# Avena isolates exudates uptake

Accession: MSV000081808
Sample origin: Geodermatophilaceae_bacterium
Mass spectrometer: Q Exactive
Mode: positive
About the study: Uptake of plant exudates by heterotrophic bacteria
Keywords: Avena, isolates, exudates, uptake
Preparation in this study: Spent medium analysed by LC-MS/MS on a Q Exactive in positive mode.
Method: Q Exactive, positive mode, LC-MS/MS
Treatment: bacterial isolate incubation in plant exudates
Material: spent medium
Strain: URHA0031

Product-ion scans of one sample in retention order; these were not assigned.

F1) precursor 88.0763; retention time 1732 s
70.0661: 31
72.0453: 4
72.0817: 11
88.0765: 100

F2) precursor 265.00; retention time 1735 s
92.0010: 4
223.9778: 46
241.9880: 100
256.0035: 28

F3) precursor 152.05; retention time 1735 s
50.9509: 2
58.0662: 36
59.0740: 41
152.0477: 100

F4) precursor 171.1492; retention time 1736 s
72.0454: 63
83.0865: 11
89.0718: 100
171.1497: 70

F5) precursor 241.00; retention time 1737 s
91.0924: 6
132.1044: 7
138.0439: 7
158.8117: 7
213.9930: 37
232.0046: 9
241.0036: 100

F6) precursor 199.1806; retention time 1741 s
69.0710: 25
74.0974: 100
100.0764: 22
111.1177: 8
199.1819: 12

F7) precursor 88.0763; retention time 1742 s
70.0661: 32
72.0454: 6
72.0817: 11
88.0765: 100

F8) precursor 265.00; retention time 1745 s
223.9765: 27
241.9879: 100
256.0032: 24
265.0036: 66

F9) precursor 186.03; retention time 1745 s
57.9910: 6
83.0861: 10
88.0223: 100
163.0179: 55
164.8508: 7
171.9087: 7
181.0284: 27

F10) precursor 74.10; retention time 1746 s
53.9799: 1
54.3908: 1
58.6810: 2
60.4976: 2
74.0973: 100

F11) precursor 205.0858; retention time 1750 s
57.0709: 24
99.0526: 5
116.0533: 10
149.0237: 100

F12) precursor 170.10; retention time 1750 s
63.0814: 5
72.0454: 59
83.0865: 11
89.0717: 100
170.0967: 58

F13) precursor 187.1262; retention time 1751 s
83.0863: 17
88.0223: 100
187.1267: 26

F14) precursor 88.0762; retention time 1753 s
70.0661: 33
72.0453: 6
72.0817: 11
88.0765: 100

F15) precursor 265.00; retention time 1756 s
223.9775: 27
241.9880: 100
256.0032: 24
265.0038: 69

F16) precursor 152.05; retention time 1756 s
54.9886: 3
58.0661: 32
59.0740: 44
96.1183: 2
123.8539: 2
152.0477: 100

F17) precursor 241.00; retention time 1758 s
65.3378: 14
116.7670: 16
149.7380: 21
175.4381: 26
189.4614: 15
213.9933: 100
232.0035: 20

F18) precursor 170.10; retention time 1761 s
72.0454: 44
83.0866: 6
89.0718: 100
94.9222: 5
170.0968: 32

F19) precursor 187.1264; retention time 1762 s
83.0864: 12
88.0224: 100
187.1265: 33

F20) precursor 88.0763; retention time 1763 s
70.0661: 35
72.0453: 6
72.0817: 10
88.0765: 100

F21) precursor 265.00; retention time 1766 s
223.9778: 37
241.9881: 100
256.0038: 27
265.0038: 83

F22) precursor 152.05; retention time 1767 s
58.0662: 33
59.0741: 43
123.0890: 3
152.0478: 100

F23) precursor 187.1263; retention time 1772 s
83.0864: 19
88.0224: 100
187.1264: 27

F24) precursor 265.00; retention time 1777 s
142.8891: 4
212.8440: 5
223.9772: 36
241.9882: 100
256.0041: 20

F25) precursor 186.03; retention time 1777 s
71.0371: 6
83.0864: 12
88.0224: 100
162.7980: 7
163.0188: 33
181.0297: 30

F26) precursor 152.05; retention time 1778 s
58.0662: 37
59.0740: 36
70.0043: 2
82.9601: 3
152.0477: 100

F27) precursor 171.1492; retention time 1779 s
72.0454: 57
83.0865: 11
89.0718: 100
171.1496: 76

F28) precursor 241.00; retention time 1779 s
81.9967: 16
121.1227: 22
154.8359: 19
169.8647: 21
213.9928: 100
216.8885: 23
223.9781: 28
232.0036: 26

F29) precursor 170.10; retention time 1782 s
51.9251: 5
72.0453: 48
83.0864: 7
89.0717: 100
170.0969: 61

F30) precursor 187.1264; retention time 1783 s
83.0865: 14
88.0224: 100
187.1262: 36

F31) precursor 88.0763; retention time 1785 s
70.0661: 32
72.0454: 5
72.0817: 10
88.0765: 100

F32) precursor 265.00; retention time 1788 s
158.9629: 5
216.0094: 6
223.9772: 37
241.9881: 100
256.0037: 26

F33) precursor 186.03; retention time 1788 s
83.0864: 7
88.0224: 100
106.1432: 6
115.1187: 7
129.9550: 7
136.9475: 7
163.0187: 51
181.0291: 16

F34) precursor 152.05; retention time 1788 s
58.0662: 34
59.0740: 44
73.7342: 2
75.7244: 2
81.7061: 2
84.3943: 2
132.3882: 3
152.0478: 100

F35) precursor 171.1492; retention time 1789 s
72.0454: 54
83.0863: 14
89.0717: 100
171.1499: 70

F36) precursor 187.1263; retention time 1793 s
83.0865: 15
88.0223: 100
187.1270: 30

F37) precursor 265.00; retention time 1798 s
130.0299: 4
223.9775: 39
237.0667: 4
241.9881: 100
256.0037: 26

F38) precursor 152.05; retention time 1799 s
51.9225: 2
58.0662: 42
59.0740: 51
62.9227: 2
70.8965: 3
88.1065: 3
152.0477: 100

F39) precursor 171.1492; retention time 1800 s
72.0454: 52
83.0864: 5
89.0718: 100
171.1496: 55

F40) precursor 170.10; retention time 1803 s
66.1430: 5
72.0452: 61
84.4725: 5
89.0716: 100
93.3796: 5
170.0974: 49

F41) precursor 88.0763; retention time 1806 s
70.0661: 31
72.0455: 6
72.0818: 10
88.0765: 100

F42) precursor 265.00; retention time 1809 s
89.9764: 4
105.9950: 4
160.9303: 5
181.0605: 4
187.8753: 5
212.8510: 6
223.9777: 35
241.9880: 100
256.0043: 22

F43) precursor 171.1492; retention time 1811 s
72.0453: 50
83.0864: 13
89.0718: 100
171.1498: 70

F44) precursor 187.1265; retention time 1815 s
83.0864: 14
88.0224: 100
187.1269: 28

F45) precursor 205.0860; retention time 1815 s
57.0710: 25
116.0537: 12
149.0238: 100

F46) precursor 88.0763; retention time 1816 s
70.0661: 35
72.0453: 5
72.0817: 10
88.0765: 100

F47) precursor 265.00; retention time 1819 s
94.9698: 4
223.9773: 35
241.9879: 100
246.8772: 5
256.0035: 20

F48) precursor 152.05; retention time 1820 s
58.0662: 41
59.0740: 44
142.9124: 3
152.0478: 100

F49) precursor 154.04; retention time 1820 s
55.9683: 14
58.0661: 75
59.0740: 100
62.9316: 14
133.1369: 17
134.1508: 16

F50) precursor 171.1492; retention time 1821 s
72.0454: 70
83.0865: 6
89.0718: 100
171.1498: 84

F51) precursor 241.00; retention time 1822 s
54.0624: 40
63.9217: 41
141.0551: 50
213.9933: 100
223.9775: 70
232.0046: 63

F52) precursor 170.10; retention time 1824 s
72.0453: 37
83.0861: 7
89.0717: 100
170.0968: 50

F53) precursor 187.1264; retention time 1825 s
83.0863: 16
88.0223: 100
187.1267: 27

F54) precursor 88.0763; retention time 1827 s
70.0661: 36
72.0452: 6
72.0817: 12
88.0765: 100

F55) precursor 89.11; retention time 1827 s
70.0661: 55
72.0454: 49
72.0817: 100

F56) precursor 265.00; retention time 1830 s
83.0032: 5
223.9775: 46
241.9879: 100
256.0035: 27

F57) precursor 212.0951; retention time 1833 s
53.0164: 4
88.0765: 22
90.0923: 12
99.9031: 5
212.0959: 100

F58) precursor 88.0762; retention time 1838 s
70.0661: 32
72.0454: 6
72.0817: 11
88.0765: 100

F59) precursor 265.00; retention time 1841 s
58.9318: 5
81.9389: 5
196.9604: 6
223.9775: 36
241.9878: 100
256.0026: 22
265.0034: 78

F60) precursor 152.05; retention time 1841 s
58.0662: 34
59.0740: 36
63.9424: 2
77.9396: 2
126.0537: 2
152.0477: 100

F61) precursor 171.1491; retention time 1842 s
72.0454: 49
83.0863: 6
89.0717: 100
171.1496: 69

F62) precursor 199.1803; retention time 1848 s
69.0708: 22
74.0973: 100
83.0864: 5
100.0765: 32
111.1177: 12
199.1804: 21

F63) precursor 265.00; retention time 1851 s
72.9909: 4
86.9200: 5
223.9778: 41
241.9880: 100
256.0036: 32
265.0037: 77

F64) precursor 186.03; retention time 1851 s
51.9586: 6
65.9700: 7
82.9859: 6
83.0863: 7
88.0224: 100
163.0184: 47
181.0285: 37

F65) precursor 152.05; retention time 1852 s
58.0661: 39
59.0740: 58
152.0475: 100

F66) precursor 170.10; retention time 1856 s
51.9346: 5
65.9731: 5
72.0453: 67
89.0718: 100
170.0974: 65

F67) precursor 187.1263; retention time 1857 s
83.0864: 20
88.0224: 100
187.1265: 36

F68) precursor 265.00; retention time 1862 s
71.0975: 5
212.8388: 6
223.9767: 33
241.9879: 100
256.0030: 12
265.0034: 70

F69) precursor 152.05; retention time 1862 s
50.9831: 2
58.0662: 32
59.0740: 37
86.0339: 2
152.0476: 100

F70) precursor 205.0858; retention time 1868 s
57.0709: 31
116.0534: 12
127.8979: 7
149.0236: 100

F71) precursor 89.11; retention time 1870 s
70.0661: 61
71.0693: 5
72.0453: 47
72.0817: 100

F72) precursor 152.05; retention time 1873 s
58.0662: 28
59.0740: 42
103.0388: 3
152.0476: 100

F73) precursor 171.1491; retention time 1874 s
72.0454: 57
83.0863: 13
89.0718: 100
171.1497: 75

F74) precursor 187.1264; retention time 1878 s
83.0865: 7
88.0224: 100
163.0181: 13
187.1273: 29

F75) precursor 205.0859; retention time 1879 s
53.9669: 5
57.0709: 33
116.0535: 11
149.0237: 100

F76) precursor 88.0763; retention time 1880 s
70.0661: 36
72.0454: 5
72.0818: 12
88.0765: 100

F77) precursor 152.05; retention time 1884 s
58.0662: 36
59.0741: 43
101.9854: 2
112.9654: 3
126.0710: 2
149.0669: 3
152.0477: 100

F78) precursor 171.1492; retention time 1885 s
72.0453: 56
83.0865: 13
89.0717: 100
171.1497: 79

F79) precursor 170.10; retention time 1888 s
72.0454: 53
83.0865: 7
89.0718: 100
170.0967: 55

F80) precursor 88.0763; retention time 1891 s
70.0661: 34
72.0454: 6
72.0817: 10
88.0765: 100

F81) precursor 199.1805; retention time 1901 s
69.0708: 13
74.0974: 100
95.0611: 4
100.0765: 23
111.1173: 12
157.9748: 4
199.1810: 16

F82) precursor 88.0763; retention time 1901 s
70.0661: 33
72.0454: 7
72.0818: 11
88.0765: 100

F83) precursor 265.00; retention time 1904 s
55.0235: 6
117.0392: 8
132.1662: 6
206.8566: 8
223.9776: 38
241.9881: 100
256.0023: 8

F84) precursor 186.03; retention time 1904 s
58.9326: 6
88.0223: 100
90.9958: 7
163.0183: 70
181.0287: 39

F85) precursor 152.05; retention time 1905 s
58.0662: 28
58.9807: 2
59.0740: 39
126.0647: 3
152.0477: 100

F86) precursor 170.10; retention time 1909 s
58.9309: 5
72.0454: 54
83.0863: 8
89.0717: 100
170.0965: 51

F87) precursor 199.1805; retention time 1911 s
69.0709: 23
74.0974: 100
100.0762: 25
111.1174: 12
175.9854: 5
199.1810: 15

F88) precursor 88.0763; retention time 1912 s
70.0661: 32
72.0454: 6
72.0817: 11
88.0765: 100

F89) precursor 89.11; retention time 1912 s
70.0661: 68
71.0695: 5
72.0454: 49
72.0817: 100

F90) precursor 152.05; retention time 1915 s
58.0662: 34
59.0740: 37
61.9958: 2
152.0476: 100

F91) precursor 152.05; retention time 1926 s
58.0662: 34
59.0739: 32
61.9804: 2
70.0093: 2
95.9711: 3
112.9626: 2
152.0476: 100

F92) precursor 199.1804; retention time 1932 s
69.0708: 25
74.0973: 100
95.0608: 4
100.0762: 30
111.1170: 6
199.1812: 23

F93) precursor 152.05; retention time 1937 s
56.6187: 2
58.0662: 41
59.0740: 44
67.4081: 3
83.2108: 3
152.0477: 100

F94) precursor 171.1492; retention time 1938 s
72.0454: 55
83.0865: 11
89.0717: 100
171.1497: 61

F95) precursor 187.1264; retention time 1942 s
83.0864: 18
88.0224: 100
163.0186: 4
187.1270: 27

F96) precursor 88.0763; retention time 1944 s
70.0661: 34
72.0454: 5
72.0818: 11
88.0765: 100

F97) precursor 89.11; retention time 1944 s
70.0661: 61
71.0696: 6
72.0454: 49
72.0818: 100

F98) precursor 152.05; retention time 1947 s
58.0662: 31
59.0740: 37
62.3142: 2
78.2900: 2
152.0477: 100

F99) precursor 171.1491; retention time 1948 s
72.0453: 54
83.0862: 6
89.0717: 100
171.1496: 90

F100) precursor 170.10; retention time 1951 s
56.9840: 6
72.0453: 38
89.0717: 100
170.0966: 56

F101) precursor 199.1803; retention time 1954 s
69.0708: 14
74.0974: 100
100.0765: 19
111.1176: 17
157.9749: 5
199.1804: 22

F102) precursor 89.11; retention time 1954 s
70.0661: 72
71.0695: 4
72.0454: 60
72.0818: 100

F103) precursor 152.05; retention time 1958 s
58.0661: 35
59.0741: 37
61.0533: 2
102.0986: 3
152.0477: 100

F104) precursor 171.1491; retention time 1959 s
72.0453: 59
83.0864: 8
89.0717: 100
171.1496: 79

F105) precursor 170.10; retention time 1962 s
72.0453: 45
83.0862: 6
89.0718: 100
170.0969: 51

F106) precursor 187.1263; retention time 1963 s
83.0864: 16
88.0223: 100
117.0496: 4
187.1269: 26

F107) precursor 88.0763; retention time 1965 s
70.0661: 33
72.0453: 6
72.0817: 10
88.0765: 100

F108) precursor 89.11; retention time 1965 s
70.0661: 58
71.0695: 6
72.0453: 58
72.0817: 100

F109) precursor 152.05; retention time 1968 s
58.0662: 34
59.0740: 44
88.9483: 3
152.0477: 100

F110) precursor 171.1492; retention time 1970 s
72.0454: 58
83.0863: 12
89.0717: 100
171.1495: 63

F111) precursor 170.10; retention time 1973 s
72.0455: 51
79.1133: 7
83.0862: 10
89.0717: 100
170.0970: 64

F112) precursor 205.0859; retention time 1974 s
51.6570: 5
57.0710: 33
69.5170: 6
106.3821: 6
116.0535: 12
149.0239: 100
183.5998: 6

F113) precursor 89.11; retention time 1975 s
70.0661: 51
71.0694: 5
72.0453: 43
72.0817: 100

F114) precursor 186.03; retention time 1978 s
59.9601: 5
63.9936: 6
83.0866: 7
88.0224: 100
163.0187: 70
181.0290: 46

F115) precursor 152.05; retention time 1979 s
52.0792: 2
58.0662: 34
59.0740: 41
152.0478: 100

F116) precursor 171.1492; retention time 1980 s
72.0454: 65
83.0864: 7
89.0718: 100
171.1499: 80

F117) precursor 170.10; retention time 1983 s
72.0455: 58
74.9232: 7
89.0718: 100
136.8791: 7
170.0972: 64

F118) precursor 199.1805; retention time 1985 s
69.0708: 14
74.0974: 100
100.0766: 15
111.1174: 12
199.1809: 16
